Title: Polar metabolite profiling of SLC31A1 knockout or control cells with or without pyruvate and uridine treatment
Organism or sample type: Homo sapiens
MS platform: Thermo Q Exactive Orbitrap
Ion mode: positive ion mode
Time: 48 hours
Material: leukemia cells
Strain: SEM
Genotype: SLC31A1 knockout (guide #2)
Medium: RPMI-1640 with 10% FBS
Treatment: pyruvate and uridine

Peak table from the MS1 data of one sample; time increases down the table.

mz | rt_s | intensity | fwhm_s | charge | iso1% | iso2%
302.050 | 705 | 5.5e4 | 40 | - | - | -
564.996 | 705 | 4.8e4 | 32 | - | - | -
927.997 | 705 | 4.4e4 | 6 | - | - | -
475.083 | 705 | 4.3e4 | 38 | - | - | -
172.116 | 705 | 4.2e4 | 272 | - | - | -
280.066 | 705 | 4.0e4 | 12 | - | - | -
370.077 | 705 | 3.4e4 | 34 | - | - | -
988.310 | 705 | 3.1e4 | 15 | - | - | -
152.056 | 707 | 3.4e5 | 20 | - | - | -
466.012 | 707 | 3.1e5 | 18 | 1 | 13 | -
356.081 | 707 | 2.4e5 | 29 | - | - | -
180.087 | 707 | 1.8e5 | 77 | - | - | -
506.958 | 707 | 9.8e4 | 18 | - | - | -
507.026 | 707 | 9.6e4 | 17 | - | - | -
516.119 | 707 | 6.9e4 | 98 | - | - | -
710.645 | 707 | 6.8e4 | 32 | - | - | -
299.039 | 707 | 5.7e4 | 15 | - | - | -
522.009 | 707 | 4.6e4 | 18 | - | - | -
410.101 | 707 | 4.0e4 | 34 | - | - | -
565.979 | 707 | 3.4e4 | 11 | - | - | -
334.076 | 707 | 3.3e4 | 51 | - | - | -
97.028 | 708 | 8.0e4 | 20 | - | - | -
887.049 | 708 | 4.2e4 | 9 | - | - | -
372.034 | 708 | 3.4e4 | 17 | - | - | -
401.102 | 708 | 3.3e4 | 8 | - | - | -
425.092 | 708 | 3.1e4 | 28 | - | - | -
292.066 | 708 | 3.0e4 | 11 | - | - | -
310.008 | 710 | 7.7e4 | 11 | - | - | -
352.086 | 710 | 6.4e4 | 31 | - | - | -
175.181 | 710 | 4.3e4 | 57 | - | - | -
828.921 | 710 | 3.8e4 | 24 | - | - | -
292.982 | 710 | 3.8e4 | 12 | - | - | -
823.423 | 710 | 3.8e4 | 15 | 2 | 109 | -
205.155 | 710 | 3.6e4 | 8 | - | - | -
240.142 | 710 | 3.5e4 | 112 | - | - | -
827.918 | 711 | 2.3e5 | 26 | 3 | 120 | -
709.643 | 711 | 1.3e5 | 31 | - | - | -
370.096 | 711 | 1.1e5 | 18 | - | - | -
621.189 | 711 | 7.8e4 | 38 | - | - | -
379.086 | 711 | 6.9e4 | 149 | - | - | -
507.054 | 711 | 6.5e4 | 24 | - | - | -
375.052 | 711 | 5.2e4 | 55 | - | - | -
345.049 | 711 | 4.9e4 | 17 | - | - | -
301.066 | 711 | 4.9e4 | 24 | - | - | -
646.143 | 711 | 4.1e4 | 35 | - | - | -
335.060 | 711 | 3.8e4 | 40 | - | - | -
176.995 | 711 | 3.5e4 | 8 | - | - | -
710.072 | 713 | 4.4e5 | 31 | - | - | -
363.066 | 713 | 4.1e5 | 14 | 1 | 15 | -
709.929 | 713 | 4.0e5 | 32 | - | - | -
709.786 | 713 | 3.4e5 | 32 | - | - | -
828.086 | 713 | 2.9e5 | 26 | 3 | 84 | -
710.359 | 713 | 2.2e5 | 23 | - | - | -
315.067 | 713 | 1.3e5 | 15 | - | - | -
256.030 | 713 | 1.2e5 | 18 | - | - | -
994.104 | 713 | 1.0e5 | 21 | - | - | -
455.023 | 713 | 9.5e4 | 12 | - | - | -
427.107 | 713 | 5.8e4 | 61 | - | - | -
243.026 | 713 | 5.1e4 | 15 | - | - | -
274.041 | 713 | 5.0e4 | 14 | - | - | -
705.791 | 713 | 4.0e4 | 8 | - | - | -
482.113 | 713 | 3.9e4 | 71 | - | - | -
243.965 | 713 | 3.7e4 | 43 | - | - | -
128.071 | 713 | 3.2e4 | 91 | - | - | -
188.176 | 714 | 3.8e5 | 63 | 1 | 11 | -
297.056 | 714 | 3.6e5 | 15 | 1 | 18 | 14
317.048 | 714 | 2.3e5 | 31 | - | - | -
993.502 | 714 | 2.1e5 | 32 | - | - | -
993.301 | 714 | 1.9e5 | 23 | 1 | 31 | -
993.702 | 714 | 1.8e5 | 32 | - | - | -
357.042 | 714 | 1.5e5 | 28 | - | - | -
993.903 | 714 | 1.4e5 | 24 | - | - | -
215.016 | 714 | 1.1e5 | 12 | - | - | -
827.752 | 714 | 1.1e5 | 12 | 1 | 84 | -
710.502 | 714 | 1.1e5 | 24 | - | - | -
207.061 | 714 | 4.7e4 | 18 | - | - | -
236.998 | 714 | 4.3e4 | 29 | - | - | -
567.115 | 714 | 3.9e4 | 55 | - | - | -
474.096 | 714 | 3.9e4 | 12 | - | - | -
304.023 | 714 | 3.6e4 | 15 | - | - | -
320.000 | 714 | 3.6e4 | 11 | - | - | -
828.587 | 716 | 1.3e5 | 29 | - | - | -
341.002 | 716 | 7.1e4 | 21 | - | - | -
405.064 | 716 | 4.7e4 | 87 | - | - | -
602.155 | 716 | 4.4e4 | 75 | - | - | -
152.092 | 716 | 3.8e4 | 21 | - | - | -
147.055 | 716 | 3.5e4 | 374 | - | - | -
193.134 | 716 | 3.1e4 | 34 | - | - | -
649.096 | 717 | 5.7e4 | 17 | - | - | -
286.139 | 717 | 4.1e4 | 128 | - | - | -
478.087 | 717 | 3.6e4 | 54 | - | - | -
636.159 | 717 | 3.2e4 | 26 | - | - | -
621.063 | 717 | 3.0e4 | 11 | - | - | -
383.021 | 719 | 4.3e5 | 17 | 1 | 15 | -
362.082 | 719 | 1.6e5 | 14 | - | - | -
398.994 | 719 | 8.4e4 | 15 | - | - | -
585.128 | 719 | 7.3e4 | 18 | - | - | -
337.135 | 719 | 7.0e4 | 28 | - | - | -
529.082 | 719 | 6.3e4 | 37 | - | - | -
993.101 | 719 | 4.7e4 | 32 | - | - | -
266.051 | 719 | 4.1e4 | 12 | - | - | -
333.085 | 719 | 3.7e4 | 60 | - | - | -
607.111 | 719 | 3.4e4 | 49 | - | - | -
473.090 | 719 | 3.1e4 | 46 | - | - | -
315.033 | 719 | 3.0e4 | 17 | - | - | -
710.216 | 720 | 3.0e5 | 32 | - | - | -
621.314 | 720 | 1.0e5 | 11 | - | - | -
621.564 | 720 | 7.0e4 | 46 | - | - | -
830.504 | 720 | 5.6e4 | 49 | - | - | -
618.146 | 720 | 5.3e4 | 21 | - | - | -
621.690 | 720 | 5.2e4 | 17 | - | - | -
830.421 | 720 | 5.1e4 | 47 | 3 | 96 | -
536.007 | 720 | 4.6e4 | 18 | - | - | -
397.097 | 720 | 3.9e4 | 21 | - | - | -
493.095 | 720 | 3.0e4 | 31 | - | - | -
606.083 | 722 | 1.2e5 | 14 | 1 | 26 | -
455.102 | 722 | 1.1e5 | 64 | - | - | -
269.029 | 722 | 6.1e4 | 28 | - | - | -
461.104 | 722 | 5.3e4 | 17 | - | - | -
423.076 | 722 | 4.8e4 | 66 | - | - | -
112.051 | 722 | 3.3e4 | 32 | - | - | -
523.129 | 722 | 3.2e4 | 15 | - | - | -
320.060 | 723 | 1.8e5 | 15 | - | - | -
546.989 | 723 | 8.4e4 | 20 | - | - | -
621.439 | 723 | 7.5e4 | 37 | - | - | -
522.988 | 723 | 3.4e4 | 12 | - | - | -
557.127 | 723 | 3.3e4 | 29 | - | - | -
505.959 | 725 | 1.7e5 | 20 | - | - | -
488.124 | 725 | 1.4e5 | 86 | 1 | 21 | -
208.045 | 725 | 7.3e4 | 23 | - | - | -
342.042 | 725 | 7.0e4 | 15 | - | - | -
190.050 | 725 | 6.4e4 | 474 | - | - | -
475.107 | 725 | 3.9e4 | 54 | - | - | -
427.025 | 725 | 3.5e4 | 9 | - | - | -
381.081 | 725 | 3.3e4 | 12 | - | - | -
84.064 | 725 | 3.1e4 | 145 | - | - | -
399.091 | 726 | 1.5e5 | 17 | - | - | -
382.077 | 726 | 1.3e5 | 17 | - | - | -
405.043 | 726 | 1.1e5 | 18 | - | - | -
493.079 | 726 | 6.6e4 | 37 | - | - | -
321.044 | 726 | 3.3e4 | 35 | - | - | -
485.053 | 728 | 1.6e5 | 17 | 1 | 19 | -
404.046 | 728 | 3.9e4 | 11 | - | - | -
403.060 | 728 | 3.4e4 | 11 | - | - | -
508.129 | 729 | 4.0e4 | 21 | - | - | -
465.085 | 729 | 3.9e4 | 54 | - | - | -
554.132 | 729 | 3.4e4 | 86 | - | - | -
560.123 | 729 | 3.0e4 | 15 | - | - | -
460.203 | 729 | 3.0e4 | 120 | - | - | -
328.074 | 731 | 2.3e5 | 12 | - | - | -
263.087 | 731 | 2.2e5 | 14 | - | - | -
463.071 | 731 | 1.7e5 | 20 | - | - | -
539.118 | 731 | 6.4e4 | 22 | - | - | -
344.048 | 731 | 5.2e4 | 11 | - | - | -
351.150 | 731 | 4.0e4 | 9 | - | - | -
157.170 | 731 | 3.1e4 | 92 | - | - | -
578.135 | 731 | 3.0e4 | 18 | - | - | -
468.097 | 733 | 6.5e4 | 31 | - | - | -
409.058 | 733 | 4.0e4 | 31 | - | - | -
407.042 | 734 | 4.2e5 | 15 | 1 | 12 | -
423.016 | 734 | 6.9e4 | 12 | - | - | -
515.102 | 734 | 3.3e4 | 88 | - | - | -
519.097 | 734 | 3.3e4 | 68 | - | - | -
176.092 | 734 | 3.3e4 | 367 | - | - | -
191.139 | 736 | 7.5e4 | 55 | - | - | -
450.087 | 736 | 5.1e4 | 29 | - | - | -
386.109 | 736 | 3.2e4 | 42 | - | - | -
367.049 | 736 | 2.9e4 | 15 | - | - | -
189.160 | 737 | 2.6e5 | 18 | 1 | 11 | -
433.059 | 737 | 5.6e4 | 34 | - | - | -
595.112 | 737 | 3.4e4 | 23 | - | - | -
347.059 | 737 | 3.0e4 | 14 | - | - | -
397.086 | 739 | 1.2e5 | 26 | 1 | 26 | -
396.091 | 739 | 3.7e4 | 26 | - | - | -
601.124 | 740 | 6.7e4 | 35 | - | - | -
549.109 | 740 | 3.5e4 | 97 | - | - | -
133.097 | 742 | 4.4e5 | 6 | - | - | -
424.101 | 742 | 3.5e5 | 12 | 1 | 13 | -
280.113 | 742 | 1.0e5 | 14 | - | - | -
630.147 | 742 | 4.4e4 | 17 | - | - | -
511.090 | 742 | 3.4e4 | 46 | - | - | -
521.075 | 742 | 3.4e4 | 77 | - | - | -
510.120 | 743 | 6.9e4 | 12 | - | - | -
589.099 | 743 | 3.8e4 | 32 | - | - | -
540.101 | 743 | 3.1e4 | 45 | - | - | -
528.119 | 743 | 3.0e4 | 48 | - | - | -
453.087 | 745 | 1.0e5 | 31 | - | - | -
584.139 | 745 | 7.2e4 | 43 | - | - | -
531.097 | 745 | 3.1e4 | 82 | - | - | -
407.080 | 746 | 1.1e5 | 163 | - | - | -
70.065 | 746 | 4.0e4 | 29 | - | - | -
116.071 | 748 | 4.2e5 | 22 | 1 | 6 | -
115.087 | 748 | 1.0e5 | 20 | - | - | -
475.068 | 748 | 9.0e4 | 40 | 1 | 42 | -
445.058 | 748 | 4.4e4 | 40 | - | - | -
429.063 | 749 | 3.5e4 | 57 | - | - | -
256.175 | 749 | 3.0e4 | 139 | - | - | -
339.054 | 751 | 3.1e5 | 14 | 1 | 13 | -
369.248 | 751 | 1.3e5 | 26 | - | - | -
446.094 | 751 | 9.1e4 | 22 | - | - | -
98.096 | 751 | 3.8e4 | 224 | - | - | -
402.043 | 751 | 3.1e4 | 28 | - | - | -
406.096 | 753 | 1.4e5 | 20 | - | - | -
385.037 | 753 | 1.0e5 | 18 | - | - | -
384.112 | 753 | 5.1e4 | 17 | - | - | -
345.043 | 753 | 4.6e4 | 15 | - | - | -
377.010 | 753 | 4.5e4 | 20 | - | - | -
135.102 | 753 | 3.4e4 | 94 | - | - | -
401.010 | 753 | 3.4e4 | 14 | - | - | -
363.055 | 754 | 1.8e5 | 17 | 1 | 15 | -
380.081 | 754 | 9.0e4 | 15 | - | - | -
440.102 | 754 | 6.0e4 | 25 | - | - | -
456.097 | 754 | 5.8e4 | 22 | - | - | -
411.052 | 754 | 4.1e4 | 23 | - | - | -
434.127 | 754 | 3.9e4 | 17 | - | - | -
456.041 | 754 | 3.1e4 | 29 | - | - | -
144.077 | 756 | 4.5e4 | 25 | - | - | -
551.125 | 757 | 6.3e4 | 18 | - | - | -
405.026 | 757 | 3.9e4 | 17 | - | - | -
451.070 | 757 | 3.0e4 | 51 | - | - | -
598.067 | 759 | 1.2e5 | 12 | - | - | -
534.131 | 759 | 9.7e4 | 32 | - | - | -
250.038 | 759 | 9.5e4 | 14 | - | - | -
405.008 | 759 | 9.4e4 | 15 | - | - | -
396.076 | 759 | 6.2e4 | 22 | - | - | -
503.064 | 759 | 6.0e4 | 83 | - | - | -
377.031 | 759 | 5.6e4 | 17 | - | - | -
348.055 | 759 | 3.3e4 | 28 | - | - | -
331.029 | 760 | 1.5e5 | 17 | - | - | -
394.096 | 760 | 5.9e4 | 20 | - | - | -
603.023 | 760 | 3.6e4 | 14 | - | - | -
393.003 | 763 | 1.2e5 | 17 | - | - | -
386.995 | 763 | 9.4e4 | 17 | - | - | -
523.998 | 763 | 7.7e4 | 17 | - | - | -
387.053 | 765 | 3.3e4 | 28 | - | - | -
347.071 | 766 | 1.7e5 | 14 | - | - | -
498.109 | 766 | 7.1e4 | 66 | - | - | -
230.113 | 768 | 2.5e5 | 142 | - | - | -
535.093 | 768 | 4.3e4 | 43 | - | - | -
368.081 | 768 | 4.1e4 | 35 | - | - | -
161.129 | 769 | 4.5e5 | 22 | - | - | -
144.102 | 769 | 1.7e5 | 23 | - | - | -
539.086 | 769 | 3.7e4 | 35 | - | - | -
255.097 | 769 | 3.2e4 | 59 | - | - | -
520.105 | 771 | 1.1e5 | 26 | - | - | -
556.140 | 773 | 6.1e4 | 17 | - | - | -
600.139 | 774 | 4.5e4 | 98 | - | - | -
561.098 | 774 | 4.2e4 | 37 | - | - | -
162.132 | 774 | 3.4e4 | 22 | - | - | -
552.120 | 776 | 3.9e4 | 51 | - | - | -
356.081 | 777 | 1.5e5 | 19 | 1 | 14 | -
172.982 | 777 | 8.6e4 | 20 | - | - | -
533.114 | 777 | 4.2e4 | 23 | - | - | -
313.151 | 777 | 3.8e4 | 42 | - | - | -
219.097 | 777 | 3.8e4 | 28 | - | - | -
384.112 | 777 | 3.2e4 | 15 | - | - | -
361.037 | 779 | 2.3e5 | 36 | 1 | 12 | -
339.054 | 779 | 1.7e5 | 28 | 1 | 16 | -
292.066 | 779 | 7.0e4 | 14 | - | - | -
373.036 | 779 | 3.8e4 | 29 | - | - | -
377.010 | 779 | 3.8e4 | 25 | - | - | -
295.040 | 779 | 3.0e4 | 19 | - | - | -
391.047 | 780 | 4.7e4 | 20 | - | - | -
457.058 | 780 | 3.5e4 | 76 | - | - | -
386.092 | 780 | 3.0e4 | 20 | - | - | -
602.151 | 783 | 3.1e4 | 39 | - | - | -
234.982 | 785 | 9.7e4 | 20 | - | - | -
338.071 | 790 | 1.6e5 | 19 | 1 | 13 | -
343.026 | 791 | 1.1e5 | 17 | - | - | -
411.052 | 791 | 3.1e4 | 19 | - | - | -
988.642 | 793 | 4.8e4 | 37 | - | - | -
406.096 | 796 | 7.3e4 | 14 | - | - | -
988.700 | 796 | 5.2e4 | 14 | - | - | -
204.106 | 796 | 3.7e4 | 62 | - | - | -
988.523 | 797 | 3.0e4 | 12 | - | - | -
347.071 | 799 | 1.1e5 | 14 | 1 | 28 | -
388.021 | 799 | 5.2e4 | 17 | - | - | -
382.014 | 799 | 4.0e4 | 15 | - | - | -
489.086 | 799 | 3.9e4 | 20 | - | - | -
687.104 | 799 | 3.8e4 | 9 | - | - | -
654.129 | 799 | 3.8e4 | 15 | - | - | -
276.071 | 800 | 3.0e5 | 12 | 1 | 9 | -
194.045 | 800 | 2.8e5 | 12 | 1 | 10 | -
366.039 | 800 | 2.3e5 | 15 | 1 | 13 | -
286.055 | 800 | 1.9e5 | 12 | 1 | 12 | -
212.055 | 800 | 1.9e5 | 12 | - | - | -
258.061 | 800 | 1.4e5 | 12 | - | - | -
385.071 | 800 | 7.5e4 | 14 | 1 | 32 | -
339.102 | 800 | 5.9e4 | 11 | - | - | -
362.029 | 800 | 5.2e4 | 9 | - | - | -
441.134 | 800 | 5.1e4 | 14 | - | - | -
240.050 | 800 | 4.6e4 | 12 | - | - | -
660.170 | 800 | 4.5e4 | 8 | - | - | -
166.050 | 800 | 4.2e4 | 15 | - | - | -
176.034 | 800 | 3.9e4 | 14 | - | - | -
156.029 | 800 | 3.8e4 | 14 | - | - | -
138.019 | 800 | 3.3e4 | 8 | - | - | -
129.018 | 800 | 3.1e4 | 17 | - | - | -
231.117 | 800 | 3.0e4 | 82 | - | - | -
73.902 | 800 | 3.0e4 | 8 | - | - | -
380.129 | 802 | 5.1e4 | 14 | - | - | -
425.139 | 802 | 4.8e4 | 9 | - | - | -
407.053 | 802 | 3.5e4 | 14 | - | - | -
681.095 | 802 | 3.1e4 | 8 | - | - | -
203.103 | 803 | 3.9e5 | 66 | - | - | -
988.820 | 803 | 3.7e4 | 15 | - | - | -
116.107 | 803 | 3.1e4 | 274 | - | - | -
456.097 | 805 | 7.8e4 | 23 | - | - | -
481.081 | 805 | 7.4e4 | 26 | - | - | -
988.585 | 805 | 4.9e4 | 22 | - | - | -
459.074 | 807 | 7.0e4 | 62 | - | - | -
461.053 | 807 | 3.6e4 | 31 | - | - | -
988.467 | 807 | 3.6e4 | 11 | - | - | -
988.759 | 813 | 3.2e4 | 23 | - | - | -
246.181 | 814 | 1.4e5 | 22 | - | - | -
154.124 | 814 | 1.1e5 | 22 | - | - | -
84.081 | 814 | 4.3e4 | 26 | - | - | -
191.077 | 814 | 3.0e4 | 23 | - | - | -
531.098 | 814 | 3.0e4 | 34 | - | - | -
199.091 | 816 | 4.0e4 | 28 | - | - | -
90.094 | 816 | 3.8e4 | 23 | - | - | -
137.116 | 817 | 3.9e4 | 23 | - | - | -
393.003 | 819 | 5.2e4 | 22 | - | - | -
714.805 | 821 | 8.8e4 | 12 | - | - | -
136.100 | 821 | 5.0e4 | 22 | - | - | -
366.065 | 822 | 3.6e5 | 19 | 1 | 14 | -
371.021 | 822 | 1.9e5 | 17 | - | - | -
349.039 | 822 | 8.9e4 | 17 | - | - | -
412.071 | 822 | 5.6e4 | 17 | - | - | -
386.995 | 822 | 5.5e4 | 17 | - | - | -
714.972 | 831 | 4.7e4 | 20 | - | - | -
281.029 | 833 | 3.5e4 | 32 | - | - | -
779.876 | 833 | 3.2e4 | 31 | - | - | -
343.026 | 834 | 8.1e4 | 12 | - | - | -
401.031 | 834 | 4.8e4 | 28 | - | - | -
857.362 | 834 | 4.4e4 | 31 | - | - | -
396.075 | 834 | 3.3e4 | 22 | - | - | -
70.065 | 836 | 1.6e5 | 8 | - | - | -
779.421 | 836 | 6.3e4 | 15 | - | - | -
321.044 | 836 | 5.6e4 | 12 | - | - | -
779.786 | 836 | 4.2e4 | 17 | - | - | -
175.109 | 838 | 1.9e5 | 18 | - | - | -
714.554 | 838 | 1.0e5 | 22 | 3 | 98 | -
175.056 | 838 | 9.5e4 | 22 | - | - | -
565.062 | 838 | 3.2e4 | 12 | - | - | -
714.638 | 839 | 9.6e4 | 20 | - | - | -
714.721 | 839 | 9.1e4 | 22 | - | - | -
560.106 | 839 | 6.5e4 | 25 | - | - | -
627.116 | 839 | 5.4e4 | 17 | - | - | -
175.180 | 841 | 1.5e5 | 21 | - | - | -
779.512 | 841 | 7.5e4 | 26 | - | - | -
714.470 | 841 | 7.2e4 | 21 | - | - | -
709.929 | 841 | 7.0e4 | 28 | - | - | -
715.055 | 841 | 4.4e4 | 8 | - | - | -
124.041 | 841 | 3.8e4 | 241 | - | - | -
175.101 | 841 | 3.7e4 | 21 | - | - | -
827.918 | 841 | 3.5e4 | 17 | - | - | -
175.111 | 842 | 3.7e5 | 14 | - | - | -
175.129 | 842 | 1.3e5 | 23 | - | - | -
163.071 | 842 | 1.1e5 | 116 | - | - | -
175.107 | 842 | 8.3e4 | 12 | - | - | -
212.165 | 842 | 3.9e4 | 323 | - | - | -
74.023 | 842 | 3.9e4 | 6 | - | - | -
175.125 | 844 | 3.2e5 | 25 | - | - | -
70.065 | 844 | 2.8e5 | 20 | - | - | -
116.071 | 844 | 1.8e5 | 28 | - | - | -
253.096 | 844 | 1.2e5 | 25 | - | - | -
185.118 | 844 | 1.0e5 | 11 | - | - | -
235.056 | 844 | 5.2e4 | 18 | - | - | -
371.211 | 844 | 4.8e4 | 12 | - | - | -
229.091 | 844 | 4.3e4 | 20 | - | - | -
478.082 | 844 | 3.3e4 | 20 | - | - | -
993.901 | 844 | 3.3e4 | 12 | - | - | -
219.083 | 845 | 1.9e5 | 23 | - | - | -
157.108 | 845 | 7.3e4 | 25 | - | - | -
219.109 | 845 | 7.2e4 | 20 | - | - | -
179.090 | 845 | 6.2e4 | 23 | - | - | -
75.075 | 845 | 5.9e4 | 12 | - | - | -
311.179 | 845 | 5.1e4 | 312 | - | - | -
313.143 | 845 | 4.8e4 | 412 | - | - | -
87.079 | 845 | 4.6e4 | 21 | - | - | -
349.229 | 845 | 4.1e4 | 12 | - | - | -
452.321 | 845 | 4.0e4 | 275 | - | - | -
857.563 | 845 | 3.3e4 | 36 | - | - | -
168.085 | 845 | 3.3e4 | 354 | - | - | -
484.092 | 845 | 3.1e4 | 23 | - | - | -
263.104 | 845 | 2.9e4 | 23 | - | - | -
184.130 | 847 | 1.7e5 | 22 | - | - | -
238.115 | 847 | 7.5e4 | 20 | - | - | -
186.197 | 847 | 5.9e4 | 394 | - | - | -
73.063 | 847 | 5.2e4 | 21 | - | - | -
74.023 | 847 | 4.2e4 | 14 | - | - | -
391.051 | 847 | 4.2e4 | 22 | - | - | -
185.060 | 847 | 3.4e4 | 23 | - | - | -
122.084 | 847 | 3.4e4 | 23 | - | - | -
227.212 | 847 | 3.1e4 | 129 | - | - | -
259.075 | 847 | 3.0e4 | 17 | - | - | -
175.111 | 848 | 3.9e5 | 17 | - | - | -
175.127 | 848 | 3.3e5 | 23 | - | - | -
175.182 | 848 | 1.4e5 | 14 | - | - | -
